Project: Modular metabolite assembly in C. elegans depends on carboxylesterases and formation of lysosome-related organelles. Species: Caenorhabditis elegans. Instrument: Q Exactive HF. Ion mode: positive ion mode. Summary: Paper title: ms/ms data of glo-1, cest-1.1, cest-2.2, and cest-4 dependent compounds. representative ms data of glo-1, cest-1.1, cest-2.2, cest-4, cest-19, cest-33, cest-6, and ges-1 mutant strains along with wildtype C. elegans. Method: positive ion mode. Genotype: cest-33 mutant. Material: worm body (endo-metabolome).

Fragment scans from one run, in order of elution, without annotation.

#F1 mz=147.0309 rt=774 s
<pre>
(64.928, 4.0)
(73.029, 2.2)
(78.997, 2.4)
(91.052, 6.6)
(97.003, 3.2)
(105.065, 4.3)
(119.083, 6.4)
(122.017, 2.2)
(123.963, 15.4)
(124.013, 100.0)
(142.025, 7.1)
(147.031, 19.5)
</pre>

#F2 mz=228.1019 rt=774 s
<pre>
(55.055, 4.0)
(57.070, 6.5)
(67.054, 4.9)
(69.070, 3.4)
(71.086, 5.2)
(81.069, 5.9)
(83.085, 4.3)
(90.974, 7.4)
(91.977, 2.3)
(95.082, 12.7)
(97.097, 3.2)
(109.097, 6.7)
(116.140, 9.8)
(119.083, 2.0)
(141.070, 2.2)
(167.073, 4.7)
(168.081, 57.7)
(175.148, 6.1)
(193.159, 3.5)
(196.076, 100.0)
(228.102, 73.1)
</pre>

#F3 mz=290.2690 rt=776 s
<pre>
(55.055, 0.6)
(56.050, 6.2)
(56.965, 0.7)
(57.070, 5.0)
(58.065, 4.8)
(60.045, 1.8)
(71.086, 2.5)
(72.081, 1.1)
(74.060, 6.7)
(85.100, 1.1)
(86.059, 1.3)
(86.095, 0.9)
(88.074, 20.8)
(90.974, 5.5)
(91.052, 0.7)
(91.977, 0.7)
(118.083, 4.8)
(122.078, 4.4)
(184.073, 0.7)
(221.938, 1.1)
(242.248, 31.1)
(272.258, 1.6)
(290.269, 100.0)
</pre>

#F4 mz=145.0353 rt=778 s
<pre>
(60.987, 6.0)
(62.929, 16.4)
(64.014, 2.7)
(71.049, 2.7)
(72.045, 3.0)
(78.935, 2.4)
(78.997, 5.9)
(86.095, 10.2)
(97.003, 2.8)
(103.950, 5.0)
(105.065, 3.7)
(107.904, 2.7)
(117.066, 3.8)
(117.095, 3.0)
(121.963, 59.4)
(122.017, 100.0)
(128.105, 4.7)
(140.030, 3.8)
(145.035, 14.9)
</pre>

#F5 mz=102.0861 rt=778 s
<pre>
(56.050, 1.4)
(56.965, 22.6)
(57.070, 1.0)
(58.065, 21.4)
(59.073, 1.1)
(60.045, 2.1)
(60.081, 0.7)
(70.013, 4.4)
(72.045, 1.0)
(72.081, 0.7)
(74.060, 5.8)
(74.097, 3.8)
(79.018, 13.4)
(82.065, 0.6)
(84.080, 1.3)
(85.027, 0.9)
(85.064, 0.5)
(87.066, 11.9)
(88.021, 5.2)
(97.003, 0.8)
(102.086, 100.0)
</pre>

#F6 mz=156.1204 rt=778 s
<pre>
(59.031, 30.0)
(61.011, 17.7)
(72.081, 3.8)
(72.937, 5.2)
(73.047, 39.3)
(73.938, 2.3)
(75.026, 18.4)
(77.005, 2.3)
(77.042, 46.6)
(79.021, 11.8)
(85.075, 4.1)
(91.055, 100.0)
(93.033, 17.0)
(95.012, 2.3)
(100.053, 11.7)
(102.032, 3.0)
(105.068, 3.2)
(113.960, 3.8)
(114.070, 18.7)
(114.961, 3.3)
(114.964, 2.6)
(115.047, 2.2)
(115.090, 2.4)
(116.049, 3.9)
(133.103, 21.1)
(156.120, 6.1)
</pre>

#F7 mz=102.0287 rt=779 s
<pre>
(56.050, 6.7)
(56.965, 100.0)
(57.070, 3.7)
(58.065, 94.7)
(59.073, 3.9)
(60.045, 10.7)
(60.081, 3.7)
(60.958, 3.1)
(70.013, 20.2)
(72.045, 2.7)
(72.081, 3.7)
(74.060, 24.3)
(74.097, 15.5)
(79.018, 56.4)
(84.080, 4.9)
(85.027, 4.7)
(87.066, 57.9)
(88.021, 32.3)
</pre>

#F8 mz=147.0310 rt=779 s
<pre>
(64.927, 4.5)
(91.052, 8.2)
(97.003, 2.9)
(105.065, 6.9)
(119.083, 6.6)
(122.016, 2.8)
(123.963, 14.7)
(124.013, 100.0)
(129.068, 2.6)
(142.026, 7.3)
(147.031, 19.3)
</pre>

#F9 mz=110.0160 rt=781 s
<pre>
(67.054, 3.0)
(68.058, 5.3)
(77.999, 12.5)
(80.091, 2.1)
(82.036, 2.9)
(82.065, 7.3)
(82.073, 2.8)
(87.002, 100.0)
(92.047, 2.1)
(96.006, 9.8)
(99.009, 3.3)
(110.016, 4.3)
</pre>

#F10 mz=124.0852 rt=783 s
<pre>
(59.928, 2.2)
(59.944, 1.4)
(68.050, 1.3)
(68.058, 0.9)
(69.071, 0.8)
(71.071, 0.8)
(72.955, 0.7)
(74.092, 0.7)
(80.049, 6.2)
(82.073, 0.8)
(83.060, 8.7)
(96.041, 12.6)
(107.056, 1.4)
(109.046, 0.9)
(110.998, 0.7)
(112.035, 8.6)
(124.085, 100.0)
</pre>

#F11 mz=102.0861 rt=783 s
<pre>
(56.050, 1.7)
(56.965, 23.9)
(57.070, 1.0)
(58.065, 22.7)
(59.073, 0.7)
(60.045, 2.1)
(60.081, 0.5)
(70.013, 5.1)
(72.045, 1.0)
(72.081, 0.8)
(74.060, 5.5)
(74.097, 3.9)
(79.018, 13.1)
(84.043, 0.7)
(84.080, 1.6)
(85.027, 1.2)
(87.066, 10.9)
(88.021, 5.8)
(97.003, 0.7)
(102.086, 100.0)
</pre>

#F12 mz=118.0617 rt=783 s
<pre>
(53.039, 7.8)
(58.065, 92.8)
(59.073, 100.0)
(72.081, 10.9)
(74.097, 2.7)
(76.933, 3.1)
(95.046, 6.2)
(100.108, 12.8)
(105.040, 3.3)
(118.062, 35.2)
</pre>
